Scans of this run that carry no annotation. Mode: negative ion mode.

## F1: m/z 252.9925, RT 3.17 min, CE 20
• mz 108.9883 abund 792
• mz 116.9951 abund 1000
• mz 124.9825 abund 68
• mz 140.9932 abund 390
• mz 142.9144 abund 920
• mz 145.9564 abund 98
• mz 149.1575 abund 56
• mz 154.0028 abund 59
• mz 232.9841 abund 609
• mz 233.0006 abund 136

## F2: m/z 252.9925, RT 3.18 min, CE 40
• mz 113.0871 abund 307
• mz 115.9367 abund 84
• mz 117.0134 abund 1000
• mz 117.0361 abund 86
• mz 117.0625 abund 67
• mz 141.0341 abund 56
• mz 222.8804 abund 75
• mz 223.2595 abund 65
• mz 225.9768 abund 61
• mz 251.0292 abund 56

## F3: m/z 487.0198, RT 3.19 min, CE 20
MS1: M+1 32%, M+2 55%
• mz 272.9901 abund 451
• mz 278.9849 abund 417
• mz 286.9926 abund 444
• mz 290.9874 abund 749
• mz 303.0536 abund 489
• mz 320.9967 abund 735
• mz 322.9874 abund 1000
• mz 342.9908 abund 452
• mz 378.9728 abund 483
• mz 443.0324 abund 423

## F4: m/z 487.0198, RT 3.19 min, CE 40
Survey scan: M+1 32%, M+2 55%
• mz 108.9890 abund 1000
• mz 151.1051 abund 358
• mz 194.7874 abund 226
• mz 246.9976 abund 253
• mz 252.9836 abund 185
• mz 302.9840 abund 741
• mz 314.9836 abund 144
• mz 316.8870 abund 171
• mz 397.3156 abund 280
• mz 418.9229 abund 166

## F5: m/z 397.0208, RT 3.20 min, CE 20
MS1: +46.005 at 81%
• mz 165.0360 abund 657
• mz 213.0569 abund 244
• mz 226.9858 abund 475
• mz 233.0048 abund 1000
• mz 292.9766 abund 571
• mz 296.9649 abund 381
• mz 296.9977 abund 272
• mz 336.9903 abund 630
• mz 355.2139 abund 567
• mz 356.9787 abund 309

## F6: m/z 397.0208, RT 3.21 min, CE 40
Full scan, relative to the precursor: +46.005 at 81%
• mz 184.9985 abund 670
• mz 192.1745 abund 174
• mz 195.0286 abund 339
• mz 247.1225 abund 182
• mz 251.0735 abund 696
• mz 252.9899 abund 579
• mz 265.2100 abund 165
• mz 290.9826 abund 836
• mz 316.9987 abund 1000
• mz 341.1292 abund 220

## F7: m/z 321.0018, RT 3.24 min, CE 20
• mz 116.9959 abund 1000
• mz 128.9956 abund 478
• mz 142.9938 abund 619
• mz 177.0118 abund 400
• mz 188.9928 abund 462
• mz 203.0283 abund 631
• mz 216.9872 abund 382
• mz 233.0042 abund 540
• mz 260.9803 abund 533
• mz 261.0059 abund 523

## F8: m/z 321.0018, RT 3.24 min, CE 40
• mz 116.9980 abund 357
• mz 130.9920 abund 119
• mz 160.7984 abund 272
• mz 166.9879 abund 394
• mz 176.9950 abund 1000
• mz 181.9425 abund 159
• mz 260.1098 abund 250
• mz 281.0141 abund 165
• mz 286.9260 abund 131
• mz 306.7259 abund 140

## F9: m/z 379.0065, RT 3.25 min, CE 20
• mz 194.1971 abund 964
• mz 226.0212 abund 225
• mz 231.9133 abund 116
• mz 234.9913 abund 889
• mz 255.0226 abund 496
• mz 258.9807 abund 466
• mz 287.0097 abund 1000
• mz 311.1623 abund 102
• mz 318.9823 abund 399
• mz 338.9791 abund 275

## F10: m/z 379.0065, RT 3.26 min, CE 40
• mz 118.9940 abund 1000
• mz 119.1292 abund 146
• mz 126.0692 abund 108
• mz 126.9999 abund 757
• mz 140.9940 abund 986
• mz 164.9925 abund 996
• mz 202.9886 abund 585
• mz 226.9874 abund 690
• mz 344.0185 abund 99
• mz 354.1123 abund 264

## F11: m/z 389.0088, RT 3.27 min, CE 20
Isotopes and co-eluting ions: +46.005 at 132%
• mz 208.9840 abund 374
• mz 212.9963 abund 909
• mz 247.0248 abund 955
• mz 264.9948 abund 662
• mz 266.9976 abund 1000
• mz 282.9785 abund 448
• mz 290.9761 abund 394
• mz 308.9971 abund 490
• mz 328.9815 abund 869
• mz 348.9940 abund 672

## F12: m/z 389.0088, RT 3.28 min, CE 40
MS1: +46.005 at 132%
• mz 104.9933 abund 1000
• mz 106.9959 abund 464
• mz 138.1625 abund 105
• mz 142.9901 abund 474
• mz 166.9937 abund 464
• mz 209.1673 abund 128
• mz 242.9847 abund 431
• mz 317.6972 abund 118
• mz 331.3246 abund 88
• mz 368.9719 abund 545

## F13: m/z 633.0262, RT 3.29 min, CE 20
• mz 197.0048 abund 687
• mz 255.0284 abund 570
• mz 309.0138 abund 1000
• mz 337.0131 abund 639
• mz 356.9905 abund 549
• mz 428.9949 abund 771
• mz 439.0183 abund 590
• mz 469.0042 abund 686
• mz 470.9829 abund 908
• mz 513.8757 abund 655

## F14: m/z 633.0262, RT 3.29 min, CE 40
• mz 203.0259 abund 832
• mz 219.0220 abund 608
• mz 240.9852 abund 617
• mz 270.9779 abund 691
• mz 303.9914 abund 1000
• mz 312.9826 abund 946
• mz 336.9815 abund 833
• mz 340.9830 abund 826
• mz 405.0211 abund 571
• mz 408.9922 abund 838

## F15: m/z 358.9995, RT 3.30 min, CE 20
• mz 118.9934 abund 600
• mz 159.0355 abund 760
• mz 188.9939 abund 759
• mz 193.0865 abund 499
• mz 234.9936 abund 1000
• mz 236.9977 abund 595
• mz 254.9842 abund 563
• mz 260.0043 abund 323
• mz 271.0020 abund 322
• mz 318.9784 abund 987

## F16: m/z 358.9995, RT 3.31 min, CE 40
• mz 143.0034 abund 310
• mz 147.9287 abund 168
• mz 214.9931 abund 1000
• mz 217.1973 abund 89
• mz 236.1310 abund 368
• mz 242.8928 abund 85
• mz 265.2836 abund 89
• mz 265.3346 abund 101
• mz 283.0055 abund 263
• mz 346.0120 abund 324

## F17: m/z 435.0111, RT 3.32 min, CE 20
• mz 164.9967 abund 664
• mz 195.0235 abund 632
• mz 253.0055 abund 610
• mz 272.9962 abund 974
• mz 305.9976 abund 695
• mz 306.9760 abund 574
• mz 309.0056 abund 578
• mz 310.9865 abund 973
• mz 328.9836 abund 1000
• mz 331.0442 abund 670

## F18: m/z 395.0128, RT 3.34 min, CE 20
• mz 217.0039 abund 858
• mz 226.9895 abund 533
• mz 240.9847 abund 591
• mz 242.9879 abund 1000
• mz 264.9856 abund 517
• mz 265.1477 abund 263
• mz 270.9973 abund 176
• mz 288.9915 abund 598
• mz 290.9917 abund 443
• mz 311.1669 abund 167

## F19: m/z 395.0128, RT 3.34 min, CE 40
• mz 110.9871 abund 780
• mz 116.9918 abund 616
• mz 136.9992 abund 495
• mz 164.9963 abund 605
• mz 177.0347 abund 1000
• mz 218.9790 abund 260
• mz 240.9904 abund 228
• mz 257.9671 abund 155
• mz 321.1020 abund 129
• mz 365.7606 abund 133

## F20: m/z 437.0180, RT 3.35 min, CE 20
• mz 293.0010 abund 573
• mz 298.9875 abund 811
• mz 304.9755 abund 469
• mz 309.0369 abund 841
• mz 313.0245 abund 644
• mz 333.0165 abund 442
• mz 347.0128 abund 1000
• mz 368.9739 abund 384
• mz 397.0034 abund 587
• mz 412.2804 abund 312

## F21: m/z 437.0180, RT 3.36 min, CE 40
• mz 102.9978 abund 302
• mz 135.0107 abund 420
• mz 215.0143 abund 282
• mz 240.9879 abund 346
• mz 242.9780 abund 279
• mz 252.9889 abund 1000
• mz 266.0335 abund 267
• mz 266.9857 abund 293
• mz 281.0006 abund 233
• mz 306.9770 abund 272

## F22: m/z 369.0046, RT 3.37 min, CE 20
• mz 100.9846 abund 198
• mz 149.0006 abund 640
• mz 195.0189 abund 241
• mz 221.0015 abund 562
• mz 225.0139 abund 384
• mz 260.9753 abund 436
• mz 265.0048 abund 186
• mz 269.0076 abund 342
• mz 288.9895 abund 1000
• mz 348.9693 abund 330

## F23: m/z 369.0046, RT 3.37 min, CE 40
• mz 170.9834 abund 1000
• mz 171.0082 abund 100
• mz 173.0027 abund 542
• mz 184.9966 abund 373
• mz 209.9931 abund 625
• mz 216.9875 abund 278
• mz 225.1814 abund 321
• mz 240.9850 abund 539
• mz 296.0172 abund 136
• mz 328.2750 abund 86

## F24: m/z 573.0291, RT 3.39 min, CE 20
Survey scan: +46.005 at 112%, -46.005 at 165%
• mz 136.9813 abund 457
• mz 279.2880 abund 502
• mz 310.9922 abund 470
• mz 349.0125 abund 451
• mz 358.9720 abund 490
• mz 381.9695 abund 446
• mz 399.2363 abund 577
• mz 428.9757 abund 1000
• mz 513.0182 abund 473
• mz 522.7356 abund 626

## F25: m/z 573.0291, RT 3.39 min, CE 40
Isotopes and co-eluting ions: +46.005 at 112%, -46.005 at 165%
• mz 137.0046 abund 754
• mz 222.9806 abund 1000
• mz 223.9988 abund 679
• mz 241.0138 abund 723
• mz 284.9971 abund 653
• mz 292.9825 abund 896
• mz 296.9990 abund 727
• mz 321.0117 abund 655
• mz 348.9915 abund 794
• mz 368.9940 abund 610

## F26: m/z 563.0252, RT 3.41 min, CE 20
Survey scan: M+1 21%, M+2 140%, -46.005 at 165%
• mz 182.9844 abund 713
• mz 195.0061 abund 1000
• mz 216.9891 abund 891
• mz 265.0061 abund 559
• mz 296.9965 abund 877
• mz 343.9871 abund 584
• mz 358.9666 abund 728
• mz 378.9901 abund 801
• mz 394.9734 abund 768
• mz 442.9974 abund 675

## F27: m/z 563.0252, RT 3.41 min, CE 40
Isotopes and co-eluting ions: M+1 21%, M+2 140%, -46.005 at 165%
• mz 201.0113 abund 473
• mz 206.9866 abund 522
• mz 270.9949 abund 500
• mz 291.0047 abund 461
• mz 308.9969 abund 456
• mz 338.9891 abund 1000
• mz 358.9906 abund 569
• mz 378.9917 abund 571
• mz 394.9918 abund 582
• mz 395.0166 abund 562

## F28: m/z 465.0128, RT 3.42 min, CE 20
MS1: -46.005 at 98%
• mz 152.9952 abund 796
• mz 170.9888 abund 1000
• mz 222.9966 abund 727
• mz 224.1281 abund 617
• mz 235.0165 abund 625
• mz 252.9892 abund 696
• mz 289.0098 abund 658
• mz 351.0034 abund 682
• mz 381.0159 abund 904
• mz 421.4065 abund 992

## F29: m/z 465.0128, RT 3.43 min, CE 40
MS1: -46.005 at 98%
• mz 156.9913 abund 1000
• mz 182.9762 abund 752
• mz 253.0052 abund 567
• mz 253.9794 abund 245
• mz 262.9886 abund 869
• mz 272.9970 abund 455
• mz 283.0021 abund 331
• mz 296.9780 abund 890
• mz 315.9785 abund 981
• mz 340.9819 abund 476

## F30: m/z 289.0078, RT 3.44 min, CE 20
• mz 113.0612 abund 1000
• mz 149.0007 abund 423
• mz 153.9467 abund 136
• mz 164.9961 abund 627
• mz 168.9801 abund 541
• mz 204.9859 abund 552
• mz 225.7698 abund 138
• mz 232.9734 abund 121
• mz 246.2400 abund 167
• mz 268.9827 abund 622

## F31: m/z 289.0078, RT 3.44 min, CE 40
• mz 141.8152 abund 50
• mz 152.9981 abund 425
• mz 178.8978 abund 75
• mz 220.0451 abund 70
• mz 240.2057 abund 58
• mz 240.9877 abund 1000
• mz 241.0242 abund 79
• mz 249.7220 abund 772
• mz 257.2087 abund 71
• mz 271.1995 abund 67

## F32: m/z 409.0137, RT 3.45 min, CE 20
• mz 169.2115 abund 298
• mz 197.0088 abund 496
• mz 222.9792 abund 576
• mz 256.9822 abund 212
• mz 275.8399 abund 310
• mz 301.0048 abund 171
• mz 304.9840 abund 1000
• mz 328.9877 abund 889
• mz 381.8327 abund 767
• mz 391.3160 abund 589

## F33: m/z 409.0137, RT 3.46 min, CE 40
• mz 149.0908 abund 524
• mz 176.9969 abund 718
• mz 187.9876 abund 1000
• mz 210.1278 abund 458
• mz 220.0137 abund 229
• mz 257.9866 abund 331
• mz 261.0137 abund 331
• mz 280.9984 abund 793
• mz 299.9872 abund 345
• mz 308.9695 abund 688

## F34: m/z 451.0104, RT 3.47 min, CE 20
• mz 174.0681 abund 759
• mz 186.9985 abund 490
• mz 191.9965 abund 389
• mz 196.9806 abund 353
• mz 198.9797 abund 631
• mz 208.9964 abund 389
• mz 266.9929 abund 1000
• mz 271.0000 abund 586
• mz 306.9822 abund 443
• mz 325.0442 abund 722

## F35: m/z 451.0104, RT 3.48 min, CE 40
• mz 209.9884 abund 728
• mz 229.0059 abund 668
• mz 251.9844 abund 479
• mz 256.9810 abund 876
• mz 264.9864 abund 717
• mz 268.9824 abund 833
• mz 277.0083 abund 440
• mz 286.9923 abund 1000
• mz 303.0101 abund 859
• mz 322.9763 abund 677

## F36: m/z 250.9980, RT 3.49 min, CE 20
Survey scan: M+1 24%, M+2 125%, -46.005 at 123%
• mz 116.9950 abund 467
• mz 144.9907 abund 264
• mz 145.0084 abund 76
• mz 154.9908 abund 721
• mz 183.0029 abund 851
• mz 198.1092 abund 144
• mz 215.1116 abund 1000
• mz 215.1778 abund 153
• mz 225.8801 abund 74
• mz 225.9742 abund 62

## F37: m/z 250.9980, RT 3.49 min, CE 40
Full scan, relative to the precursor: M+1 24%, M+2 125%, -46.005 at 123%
• mz 149.1235 abund 418
• mz 169.0305 abund 302
• mz 197.0714 abund 306
• mz 197.9869 abund 279
• mz 200.0665 abund 489
• mz 200.1157 abund 279
• mz 201.8062 abund 418
• mz 206.1210 abund 279
• mz 233.1648 abund 341
• mz 249.1867 abund 1000

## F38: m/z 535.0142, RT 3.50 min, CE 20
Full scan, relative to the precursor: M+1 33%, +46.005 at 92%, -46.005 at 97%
• mz 214.9943 abund 863
• mz 265.0013 abund 678
• mz 281.9892 abund 893
• mz 298.9816 abund 633
• mz 342.9952 abund 867
• mz 351.0055 abund 803
• mz 383.0016 abund 830
• mz 414.9862 abund 1000
• mz 515.0530 abund 697
• mz 517.0316 abund 624

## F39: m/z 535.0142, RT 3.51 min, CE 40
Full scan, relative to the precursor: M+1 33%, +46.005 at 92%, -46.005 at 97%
• mz 187.0011 abund 371
• mz 237.0996 abund 355
• mz 242.9888 abund 896
• mz 278.9850 abund 494
• mz 287.9828 abund 385
• mz 300.9891 abund 1000
• mz 308.0192 abund 689
• mz 345.9802 abund 602
• mz 350.9864 abund 437
• mz 362.9816 abund 437

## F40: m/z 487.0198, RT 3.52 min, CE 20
• mz 109.0627 abund 499
• mz 135.0036 abund 1000
• mz 197.0022 abund 435
• mz 251.0293 abund 456
• mz 284.9953 abund 406
• mz 298.9847 abund 592
• mz 318.9739 abund 647
• mz 322.9958 abund 760
• mz 337.0511 abund 381
• mz 386.9923 abund 382

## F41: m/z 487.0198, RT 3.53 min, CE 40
• mz 112.9839 abund 1000
• mz 155.0105 abund 762
• mz 165.0162 abund 483
• mz 214.9915 abund 859
• mz 235.0172 abund 750
• mz 255.0066 abund 782
• mz 272.9935 abund 516
• mz 314.9900 abund 964
• mz 338.9832 abund 507
• mz 352.9754 abund 478

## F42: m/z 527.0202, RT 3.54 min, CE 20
• mz 111.0100 abund 521
• mz 134.9861 abund 549
• mz 207.0213 abund 586
• mz 318.9957 abund 492
• mz 329.0063 abund 641
• mz 340.9836 abund 522
• mz 343.9895 abund 1000
• mz 382.9940 abund 619
• mz 418.9780 abund 634
• mz 497.3459 abund 717

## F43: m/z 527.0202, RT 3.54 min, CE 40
• mz 112.9854 abund 848
• mz 152.9950 abund 774
• mz 160.9988 abund 903
• mz 215.0107 abund 762
• mz 250.9942 abund 937
• mz 287.0040 abund 1000
• mz 292.0081 abund 834
• mz 301.0040 abund 817
• mz 312.9892 abund 646
• mz 449.0038 abund 687

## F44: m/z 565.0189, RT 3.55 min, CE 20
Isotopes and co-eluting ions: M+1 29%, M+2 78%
• mz 196.9863 abund 824
• mz 324.9897 abund 710
• mz 360.9859 abund 917
• mz 375.0084 abund 715
• mz 381.7424 abund 757
• mz 406.9729 abund 840
• mz 444.9325 abund 987
• mz 485.0020 abund 902
• mz 525.0407 abund 1000
• mz 546.0483 abund 772

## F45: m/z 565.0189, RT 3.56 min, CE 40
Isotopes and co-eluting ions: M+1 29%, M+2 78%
• mz 102.9682 abund 787
• mz 152.9960 abund 634
• mz 215.0000 abund 620
• mz 220.9856 abund 910
• mz 268.9797 abund 688
• mz 303.0071 abund 944
• mz 320.9922 abund 1000
• mz 327.9809 abund 690
• mz 339.9777 abund 883
• mz 468.8593 abund 646

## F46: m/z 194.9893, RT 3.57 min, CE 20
• mz 100.9689 abund 681
• mz 116.9932 abund 1000
• mz 123.1559 abund 76
• mz 153.8777 abund 158
• mz 165.9796 abund 406
• mz 172.0179 abund 127
• mz 175.0267 abund 95
• mz 179.0094 abund 84
• mz 180.8047 abund 102
• mz 187.8994 abund 89

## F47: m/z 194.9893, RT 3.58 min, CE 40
• mz 132.0926 abund 667
• mz 135.8997 abund 567
• mz 136.1065 abund 834
• mz 150.1059 abund 833
• mz 160.8246 abund 611
• mz 163.8990 abund 611
• mz 177.1073 abund 1000
• mz 181.9144 abund 557
• mz 182.0082 abund 778
• mz 191.1300 abund 667

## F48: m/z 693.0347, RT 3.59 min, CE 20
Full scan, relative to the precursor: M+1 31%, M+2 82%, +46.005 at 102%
• mz 116.9934 abund 833
• mz 226.1427 abund 725
• mz 351.9861 abund 966
• mz 388.9780 abund 765
• mz 407.0012 abund 821
• mz 478.9934 abund 917
• mz 508.9828 abund 751
• mz 509.0292 abund 1000
• mz 633.0371 abund 766
• mz 693.0340 abund 810

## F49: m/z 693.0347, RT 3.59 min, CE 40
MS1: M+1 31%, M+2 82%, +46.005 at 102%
• mz 111.0414 abund 859
• mz 214.9833 abund 656
• mz 246.9925 abund 565
• mz 247.0141 abund 793
• mz 252.9942 abund 674
• mz 267.0021 abund 550
• mz 331.9608 abund 1000
• mz 412.9710 abund 799
• mz 451.0023 abund 937
• mz 669.8749 abund 560

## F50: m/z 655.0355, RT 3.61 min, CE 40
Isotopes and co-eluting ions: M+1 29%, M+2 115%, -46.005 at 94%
• mz 148.9933 abund 941
• mz 173.0011 abund 803
• mz 186.9972 abund 799
• mz 283.0002 abund 657
• mz 286.9917 abund 970
• mz 346.9944 abund 713
• mz 349.0601 abund 701
• mz 379.0397 abund 650
• mz 410.9844 abund 1000
• mz 593.3909 abund 865

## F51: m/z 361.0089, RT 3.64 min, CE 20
• mz 131.9368 abund 63
• mz 137.0909 abund 938
• mz 154.9794 abund 55
• mz 174.0163 abund 59
• mz 201.0034 abund 416
• mz 206.0612 abund 176
• mz 273.8748 abund 106
• mz 300.9932 abund 1000
• mz 315.7233 abund 208
• mz 333.3591 abund 86

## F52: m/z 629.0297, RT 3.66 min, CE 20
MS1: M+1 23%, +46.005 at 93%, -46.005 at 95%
• mz 129.0184 abund 642
• mz 280.0026 abund 745
• mz 291.0048 abund 750
• mz 346.9928 abund 763
• mz 382.9945 abund 701
• mz 427.0110 abund 677
• mz 445.0292 abund 1000
• mz 460.9818 abund 669
• mz 485.0018 abund 786
• mz 545.0352 abund 625

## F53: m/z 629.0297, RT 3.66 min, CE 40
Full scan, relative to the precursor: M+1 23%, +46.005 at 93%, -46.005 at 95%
• mz 112.9856 abund 831
• mz 120.9890 abund 1000
• mz 155.0327 abund 922
• mz 283.0019 abund 648
• mz 314.9826 abund 627
• mz 316.9997 abund 521
• mz 376.9786 abund 543
• mz 393.0153 abund 939
• mz 423.0055 abund 792
• mz 464.9753 abund 596

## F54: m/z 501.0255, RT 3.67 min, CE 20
• mz 143.0696 abund 593
• mz 203.0133 abund 687
• mz 205.1589 abund 895
• mz 276.9882 abund 779
• mz 290.9893 abund 538
• mz 316.9927 abund 767
• mz 348.9874 abund 568
• mz 352.0168 abund 1000
• mz 354.9832 abund 514
• mz 488.7520 abund 878

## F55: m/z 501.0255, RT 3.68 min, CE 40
• mz 104.9965 abund 801
• mz 118.0415 abund 931
• mz 154.9915 abund 650
• mz 240.9908 abund 581
• mz 266.9848 abund 1000
• mz 288.9502 abund 735
• mz 290.9820 abund 678
• mz 302.9813 abund 690
• mz 322.0204 abund 781
• mz 371.9837 abund 581

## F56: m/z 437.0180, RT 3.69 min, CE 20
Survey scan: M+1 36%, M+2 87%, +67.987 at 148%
• mz 128.9884 abund 577
• mz 255.1576 abund 238
• mz 256.9860 abund 744
• mz 289.0570 abund 908
• mz 290.9865 abund 459
• mz 296.9775 abund 1000
• mz 301.0121 abund 584
• mz 312.9789 abund 586
• mz 354.0406 abund 587
• mz 418.9716 abund 546

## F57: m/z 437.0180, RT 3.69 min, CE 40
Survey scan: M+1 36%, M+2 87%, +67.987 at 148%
• mz 155.0715 abund 428
• mz 167.0117 abund 1000
• mz 176.0043 abund 694
• mz 244.7888 abund 104
• mz 252.9859 abund 271
• mz 285.3205 abund 117
• mz 286.9913 abund 520
• mz 300.2874 abund 117
• mz 343.9927 abund 358
• mz 347.1596 abund 150

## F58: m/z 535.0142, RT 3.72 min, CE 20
• mz 115.0375 abund 822
• mz 196.9843 abund 731
• mz 198.9824 abund 651
• mz 233.1218 abund 554
• mz 311.0342 abund 943
• mz 341.0090 abund 592
• mz 387.0280 abund 702
• mz 388.9865 abund 914
• mz 431.2787 abund 1000
• mz 436.0138 abund 697

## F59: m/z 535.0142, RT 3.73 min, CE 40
• mz 120.9882 abund 818
• mz 170.9892 abund 721
• mz 215.1251 abund 435
• mz 316.9855 abund 657
• mz 323.0274 abund 1000
• mz 340.9761 abund 792
• mz 369.8904 abund 547
• mz 372.1452 abund 731
• mz 386.9791 abund 395
• mz 451.7727 abund 580

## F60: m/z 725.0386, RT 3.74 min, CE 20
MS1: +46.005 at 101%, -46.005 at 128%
• mz 198.0855 abund 618
• mz 260.9812 abund 548
• mz 263.0537 abund 667
• mz 263.1390 abund 818
• mz 494.9773 abund 742
• mz 523.5040 abund 795
• mz 561.0200 abund 1000
• mz 577.0082 abund 990
• mz 581.0341 abund 825
• mz 595.9918 abund 711

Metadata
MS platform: Agilent 6560 Ion Mobility
Run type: pooled QC
Method: negative mode, DDA, reversed phase lipidomics
Sample: chromatography: Reversed phase; Thermo Hypersil GOLD aQ (100 x 2.1mm,1.9um); material: Kidney
Dataset: Hypertonic stress promotes intracellular lipid accumulation via glutamine anaplerosis
